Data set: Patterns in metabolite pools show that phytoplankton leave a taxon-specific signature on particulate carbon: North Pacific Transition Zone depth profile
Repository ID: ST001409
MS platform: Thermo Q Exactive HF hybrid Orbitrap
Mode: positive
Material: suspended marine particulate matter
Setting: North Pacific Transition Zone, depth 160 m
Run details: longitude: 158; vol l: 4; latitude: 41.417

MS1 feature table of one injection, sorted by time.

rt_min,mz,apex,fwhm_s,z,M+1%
10.76,141.067,6.8e4,20,-,-
10.77,175.108,2.2e5,8,-,-
10.77,363.553,1.4e5,26,-,-
10.77,765.020,5.7e4,32,-,-
10.79,823.066,1.0e5,42,-,-
10.79,272.963,6.9e4,39,-,-
10.79,105.091,6.6e4,72,-,-
10.79,240.981,5.3e4,52,-,-
10.79,469.560,4.7e4,19,-,-
10.79,793.570,4.7e4,11,-,-
10.79,601.069,3.8e4,13,-,-
10.79,411.513,3.7e4,6,-,-
10.80,341.045,2.2e5,41,-,-
10.80,313.545,1.8e5,34,-,-
10.80,555.555,1.2e5,33,-,-
10.80,82.053,3.5e4,6,-,-
10.82,441.010,9.8e4,29,-,-
10.82,525.559,9.7e4,10,-,-
10.82,527.555,7.0e4,8,-,-
10.82,288.182,6.1e4,7,-,-
10.82,581.557,6.0e4,19,-,-
10.82,738.570,4.7e4,13,-,-
10.82,222.958,4.4e4,20,-,-
10.82,383.218,3.7e4,4,-,-
10.83,364.552,2.3e5,32,-,-
10.83,708.073,1.6e5,47,-,-
10.83,550.562,9.4e4,35,-,-
10.83,710.570,9.3e4,25,-,-
10.83,580.558,8.5e4,28,-,-
10.83,577.562,8.2e4,9,-,-
10.83,108.058,8.1e4,7,-,-
10.83,718.559,4.6e4,7,-,-
10.83,880.064,4.5e4,19,-,-
10.83,415.558,4.5e4,15,-,-
10.83,185.140,4.0e4,8,-,-
10.85,71.038,1.7e5,38,-,-
10.85,232.044,1.0e5,54,-,-
10.85,90.061,4.9e4,37,-,-
10.85,528.554,4.4e4,12,-,-
10.85,559.049,4.1e4,16,-,-
10.87,269.125,2.2e5,5,-,-
10.87,310.550,2.1e5,34,-,-
10.87,416.556,1.8e5,26,-,-
10.87,443.058,1.6e5,32,-,-
10.87,442.009,7.0e4,22,-,-
10.87,763.523,4.2e4,17,-,-
10.87,270.966,4.0e4,23,-,-
10.87,549.564,3.9e4,11,-,-
10.88,712.568,2.3e5,27,-,-
10.88,554.556,2.3e5,30,-,-
10.88,552.559,2.3e5,38,-,-
10.88,714.565,2.2e5,27,1,66
10.88,713.566,2.2e5,32,-,-
10.88,759.030,2.1e5,27,-,-
10.88,103.087,2.1e5,3,-,-
10.88,392.051,2.1e5,28,-,-
10.88,421.549,2.0e5,30,-,-
10.88,495.063,2.0e5,42,-,-
10.88,172.144,1.9e5,4,-,-
10.88,131.118,1.8e5,5,-,-
10.88,656.069,1.7e5,28,-,-
10.88,359.508,1.7e5,32,-,-
10.88,711.569,1.7e5,30,-,-
10.88,88.064,1.6e5,59,-,-
10.88,551.561,1.6e5,35,-,-
10.88,183.160,1.6e5,5,-,-
10.88,138.103,1.4e5,4,-,-
10.88,819.073,1.4e5,42,-,-
10.88,367.547,1.4e5,27,-,-
10.88,473.554,1.4e5,21,-,-
10.88,874.572,1.4e5,25,-,-
10.88,134.118,1.3e5,5,-,-
10.88,873.574,1.3e5,21,-,-
10.88,449.049,1.3e5,34,-,-
10.88,869.081,1.3e5,27,-,-
10.88,122.071,1.2e5,7,-,-
10.88,140.082,1.2e5,7,-,-
10.88,397.044,1.1e5,30,-,-
10.88,394.048,1.1e5,32,-,-
10.88,440.012,1.0e5,31,-,-
10.88,60.081,9.7e4,7,-,-
10.88,158.129,9.1e4,6,-,-
10.88,230.150,9.0e4,5,-,-
10.88,597.024,8.8e4,17,-,-
10.88,601.518,8.8e4,13,-,-
10.88,871.577,8.4e4,14,-,-
10.88,524.560,7.8e4,22,-,-
10.88,608.558,6.8e4,28,-,-
10.88,868.081,6.5e4,19,-,-
10.88,368.546,6.5e4,38,-,-
10.88,154.097,6.4e4,5,-,-
10.88,602.517,6.2e4,16,-,-
10.88,234.041,5.8e4,49,-,-
10.88,275.909,5.7e4,12,-,-
10.88,227.540,5.5e4,35,-,-
10.88,130.980,5.1e4,26,-,-
10.88,604.563,5.0e4,24,-,-
10.88,599.521,4.5e4,42,-,-
10.88,493.015,4.5e4,29,-,-
10.88,146.010,3.9e4,8,-,-
10.90,602.017,2.2e5,32,-,-
10.90,762.026,2.2e5,30,-,-
10.90,763.024,2.1e5,22,1,48
10.90,164.128,2.0e5,4,-,-
10.90,598.023,1.7e5,26,-,-
10.90,223.954,1.6e5,31,-,-
10.90,360.507,1.5e5,17,-,-
10.90,139.098,1.5e5,6,-,-
10.90,170.140,1.4e5,4,-,-
10.90,603.016,1.4e5,28,1,46
10.90,184.967,1.4e5,36,-,-
10.90,327.964,1.3e5,33,-,-
10.90,115.087,1.3e5,4,-,-
10.90,875.571,1.2e5,32,-,-
10.90,486.973,1.1e5,36,-,-
10.90,114.103,1.0e5,4,-,-
10.90,872.575,9.8e4,28,-,-
10.90,128.983,7.7e4,14,-,-
10.90,279.903,7.7e4,9,-,-
10.90,86.097,7.6e4,7,-,-
10.90,357.511,7.0e4,39,-,-
10.90,412.512,6.7e4,9,-,-
10.90,760.527,6.6e4,31,-,-
10.90,761.526,6.5e4,24,-,-
10.90,475.551,6.2e4,16,-,-
10.90,323.969,6.2e4,39,-,-
10.90,759.529,5.6e4,25,-,-
10.90,492.016,4.5e4,15,-,-
10.90,766.018,3.9e4,10,-,-
10.90,178.040,3.8e4,12,-,-
10.91,115.059,2.4e5,19,-,-
10.91,121.076,2.1e5,4,-,-
10.91,122.547,2.1e5,15,-,-
10.91,234.989,2.0e5,49,-,-
10.91,115.060,1.9e5,15,-,-
10.91,299.909,1.8e5,13,1,31
10.91,127.098,1.8e5,4,-,-
10.91,238.984,1.8e5,36,-,-
10.91,358.510,1.5e5,43,-,-
10.91,315.880,1.3e5,51,-,-
10.91,174.004,1.3e5,20,-,-
10.91,313.883,1.2e5,67,-,-
10.91,174.988,1.2e5,33,-,-
10.91,279.950,1.2e5,14,-,-
10.91,385.849,1.2e5,10,-,-
10.91,211.978,1.1e5,50,-,-
10.91,439.014,1.1e5,27,-,-
10.91,305.900,1.1e5,52,-,-
10.91,199.014,1.0e5,18,-,-
10.91,262.984,7.9e4,48,-,-
10.91,100.087,7.9e4,6,-,-
10.91,317.877,7.6e4,43,-,-
10.91,387.846,7.1e4,9,-,-
10.91,311.885,6.9e4,10,-,-
10.91,762.525,6.2e4,6,-,-
10.91,269.924,6.0e4,41,-,-
10.91,276.957,5.7e4,56,-,-
10.91,384.853,5.7e4,8,-,-
10.91,74.531,5.3e4,18,-,-
10.91,758.529,4.7e4,12,-,-
10.91,598.522,4.6e4,13,-,-
10.91,445.554,4.3e4,24,-,-
10.93,158.981,1.7e5,17,-,-
10.93,263.932,1.4e5,66,1,25
10.93,182.970,1.3e5,50,-,-
10.93,383.852,9.5e4,9,-,-
10.93,104.050,8.1e4,11,-,-
10.93,438.015,6.9e4,32,-,-
10.93,362.504,6.7e4,7,-,-
10.93,278.954,6.2e4,63,-,-
10.93,115.958,5.6e4,7,-,-
10.93,343.042,4.3e4,10,-,-
10.94,325.966,1.2e5,35,-,-
10.94,95.546,1.1e5,14,-,-
10.94,293.931,8.9e4,9,-,-
10.94,488.970,8.3e4,33,-,-
10.94,484.976,7.6e4,31,-,-
10.94,186.965,7.3e4,27,-,-
10.94,168.961,7.1e4,26,-,-
10.94,248.903,5.8e4,51,-,-
10.94,170.958,5.1e4,28,-,-
10.94,116.059,4.8e4,23,-,-
10.94,202.003,4.1e4,12,-,-
10.96,474.553,9.3e4,17,-,-
10.96,111.039,8.6e4,14,-,-
10.96,74.033,6.2e4,33,-,-
10.96,239.037,6.0e4,8,-,-
10.96,654.021,5.0e4,38,-,-
10.97,610.055,1.7e5,27,-,-
10.97,471.556,1.4e5,22,-,-
10.97,758.031,1.4e5,14,-,-
10.97,876.570,8.1e4,29,1,68
10.97,738.570,7.4e4,7,-,-
10.97,825.063,6.2e4,37,-,-
10.97,433.970,4.2e4,14,-,-
10.97,523.562,4.0e4,8,-,-
10.97,795.569,3.7e4,7,-,-
10.99,179.074,2.2e5,12,-,-
10.99,211.984,2.1e5,22,-,-
10.99,821.070,1.8e5,9,-,-
10.99,578.562,1.4e5,6,-,-
10.99,579.560,9.1e4,21,-,-
10.99,740.567,8.0e4,14,-,-
10.99,600.520,6.7e4,26,-,-
10.99,653.023,6.5e4,16,-,-
10.99,737.570,5.8e4,10,-,-
10.99,309.551,5.7e4,44,-,-
10.99,418.054,5.1e4,8,-,-
10.99,274.960,5.0e4,33,-,-
10.99,527.555,4.5e4,8,-,-
10.99,654.072,4.3e4,7,-,-
10.99,666.055,3.9e4,22,-,-
10.99,169.955,3.8e4,8,-,-
10.99,213.981,3.6e4,8,-,-
11.00,664.058,1.1e5,11,-,-
11.00,115.060,1.0e5,8,-,-
11.02,103.551,5.0e4,16,-,-
11.02,237.987,3.4e4,15,-,-
11.04,366.549,2.1e5,36,-,-
11.04,662.061,2.0e5,39,-,-
11.04,472.555,1.4e5,26,-,-
11.04,879.065,1.2e5,25,-,-
11.04,817.077,1.1e5,35,-,-
11.04,390.054,1.0e5,7,-,-
11.04,526.557,9.9e4,7,-,-
11.04,739.568,9.6e4,19,-,-
11.04,314.544,9.0e4,10,-,-
11.04,174.995,9.0e4,16,-,-
11.04,606.560,8.1e4,29,-,-
11.04,452.045,7.8e4,42,-,-
11.04,607.559,6.8e4,33,-,-
11.04,741.565,6.0e4,22,-,-
11.04,602.067,5.2e4,22,-,-
11.04,725.049,5.2e4,47,-,-
11.04,842.528,4.0e4,7,-,-
11.04,651.026,3.8e4,8,-,-
11.04,592.979,3.5e4,9,-,-
11.05,289.041,1.5e5,45,-,-
11.05,422.547,1.1e5,8,-,-
11.05,505.048,9.0e4,33,-,-
11.05,470.558,8.0e4,41,-,-
11.05,73.035,7.6e4,33,-,-
11.05,655.021,7.5e4,3,-,-
11.05,605.562,7.5e4,25,-,-
11.05,652.025,4.3e4,22,-,-
11.07,720.055,2.2e5,53,-,-
11.07,556.553,6.6e4,34,-,-
11.07,84.058,6.0e4,9,-,-
11.07,286.045,4.1e4,8,-,-
11.07,120.066,3.8e4,11,-,-
11.08,720.021,3.6e4,4,-,-
11.10,277.953,2.2e5,5,-,-
11.10,275.956,1.9e5,5,-,-
11.10,260.987,1.5e5,62,-,-
11.10,192.046,7.9e4,6,-,-
11.10,198.965,6.4e4,4,-,-
11.12,261.984,1.9e5,4,-,-
11.12,256.988,1.8e5,4,-,-
11.12,216.963,1.7e5,4,-,-
11.12,218.960,1.6e5,3,-,-
11.12,260.953,1.6e5,4,-,-
11.12,161.033,1.4e5,11,-,-
11.12,262.950,1.4e5,4,-,-
11.12,258.984,1.2e5,4,-,-
11.12,245.113,1.2e5,6,-,-
11.12,163.030,7.1e4,9,-,-
11.12,252.144,4.9e4,16,-,-
11.12,158.033,4.5e4,37,-,-
11.13,217.008,1.6e5,17,-,-
11.13,214.974,1.6e5,13,-,-
11.13,244.018,1.5e5,13,-,-
11.13,197.096,1.3e5,6,-,-
11.13,145.001,1.3e5,24,-,-
11.13,202.992,1.2e5,6,-,-
11.13,99.980,1.1e5,30,-,-
11.13,144.004,1.0e5,13,-,-
11.13,219.005,8.5e4,9,-,-
11.13,238.123,7.6e4,5,-,-
11.13,180.999,7.5e4,28,-,-
11.13,148.087,6.8e4,99,-,-
11.13,201.064,6.5e4,21,-,-
11.13,411.973,5.8e4,4,-,-
11.13,214.107,5.0e4,6,-,-
11.13,210.076,4.8e4,5,-,-
11.13,137.071,4.7e4,21,-,-
11.13,101.978,4.6e4,6,-,-
11.13,89.116,4.0e4,10,-,-
11.13,135.067,3.7e4,7,-,-
11.15,190.107,2.0e5,7,-,-
11.15,296.046,6.6e4,48,-,-
11.15,75.100,4.8e4,35,-,-
11.15,195.122,4.7e4,9,-,-
11.15,311.068,3.8e4,25,-,-
11.16,63.058,7.4e4,18,-,-
11.16,84.057,5.7e4,39,-,-
11.16,92.071,4.7e4,6,-,-
11.16,116.002,3.6e4,6,-,-
11.18,93.022,4.2e4,17,-,-
11.19,129.066,1.6e5,30,-,-
11.19,160.097,4.1e4,11,-,-
11.19,228.123,3.7e4,6,-,-
11.19,241.004,3.5e4,5,-,-
11.19,239.985,3.4e4,8,-,-
11.19,135.102,3.4e4,9,-,-
11.21,193.053,1.3e5,8,-,-
11.21,216.972,6.3e4,11,-,-
11.21,220.070,4.2e4,6,-,-
11.21,193.058,3.7e4,13,-,-
11.21,140.056,3.6e4,5,-,-
11.22,732.854,4.1e4,4,-,-
11.22,123.393,3.4e4,7,-,-
11.24,84.058,8.5e4,12,-,-
11.24,64.065,5.4e4,25,-,-
11.24,165.102,5.2e4,50,-,-
11.24,333.026,5.1e4,17,-,-
11.24,170.118,4.4e4,11,-,-
11.24,127.062,3.8e4,12,-,-
11.24,271.015,3.6e4,7,-,-
11.25,143.067,1.5e5,22,-,-
11.25,142.010,9.1e4,25,-,-
11.25,140.025,7.1e4,17,-,-
11.25,193.066,5.7e4,4,-,-
11.25,256.001,5.4e4,15,-,-
11.25,447.691,4.8e4,10,-,-
11.25,650.883,4.6e4,14,-,-
11.25,501.949,4.6e4,31,-,-
11.25,313.143,4.0e4,8,-,-
11.25,217.108,3.8e4,11,-,-
11.27,136.087,1.3e5,130,-,-
11.27,169.046,1.2e5,150,-,-
11.27,220.118,1.0e5,6,-,-
11.27,354.978,9.1e4,189,-,-
11.27,139.028,6.3e4,12,-,-
11.27,135.076,5.5e4,37,-,-
11.27,187.031,5.5e4,19,-,-
11.27,208.039,4.8e4,31,-,-
11.27,82.053,4.5e4,18,-,-
11.27,327.001,4.5e4,29,-,-
11.27,99.041,4.1e4,10,-,-
11.27,101.978,3.6e4,9,-,-
11.27,63.067,3.5e4,7,-,-
11.27,137.056,3.5e4,9,-,-
11.28,103.087,2.1e5,4,-,-
11.28,113.071,2.1e5,207,-,-
11.28,125.107,1.9e5,139,-,-
11.28,165.113,1.8e5,216,-,-
11.28,261.984,1.7e5,6,-,-
11.28,113.108,1.7e5,4,-,-
11.28,104.107,1.4e5,14,-,-
11.28,115.059,1.4e5,13,-,-
11.28,131.082,1.3e5,36,-,-
11.28,127.087,1.3e5,62,-,-
11.28,142.098,1.3e5,5,-,-
11.28,154.098,1.3e5,4,-,-
11.28,216.963,1.3e5,7,-,-
11.28,172.116,1.3e5,126,-,-
11.28,151.098,1.2e5,5,-,-
11.28,214.099,1.2e5,78,-,-
11.28,122.072,1.2e5,26,-,-
11.28,168.113,1.1e5,5,-,-
11.28,117.102,1.0e5,6,-,-
11.28,138.103,9.8e4,7,-,-
11.28,150.103,7.6e4,13,-,-
11.28,85.085,6.1e4,161,-,-
11.28,147.113,5.5e4,104,-,-
11.28,99.092,5.2e4,6,-,-
11.28,85.077,5.2e4,13,-,-
11.28,139.098,5.2e4,8,-,-
11.28,157.097,4.6e4,44,-,-
11.28,135.048,4.5e4,11,-,-
11.28,86.097,4.2e4,17,-,-
11.28,216.085,4.2e4,17,-,-
11.28,218.008,3.9e4,7,-,-
11.28,115.095,3.7e4,6,-,-
11.28,458.971,3.5e4,11,-,-
11.30,227.537,6.3e4,14,-,-
11.30,85.051,3.5e4,6,-,-
11.30,629.910,3.5e4,10,-,-
11.31,216.123,8.7e4,9,-,-
11.31,213.094,7.7e4,15,-,-
11.31,289.000,5.5e4,21,-,-
11.31,144.102,4.2e4,20,-,-
11.31,206.077,4.0e4,23,-,-
11.33,230.045,1.7e5,14,-,-
11.33,166.082,1.3e5,30,-,-
11.33,60.056,5.2e4,16,-,-
11.33,232.119,5.0e4,30,-,-
11.33,118.035,4.9e4,24,-,-
11.33,353.207,4.7e4,12,-,-
11.33,187.108,3.9e4,15,-,-
11.33,98.978,3.8e4,13,-,-
11.33,384.221,3.7e4,11,-,-
11.34,234.070,5.4e4,14,-,-
11.34,133.105,3.7e4,9,-,-
11.36,130.047,1.7e5,14,-,-
11.36,65.012,4.3e4,23,-,-
11.36,153.039,4.1e4,33,-,-
11.37,202.108,5.6e4,16,-,-
11.37,238.989,4.5e4,28,-,-
11.37,144.007,4.3e4,19,-,-
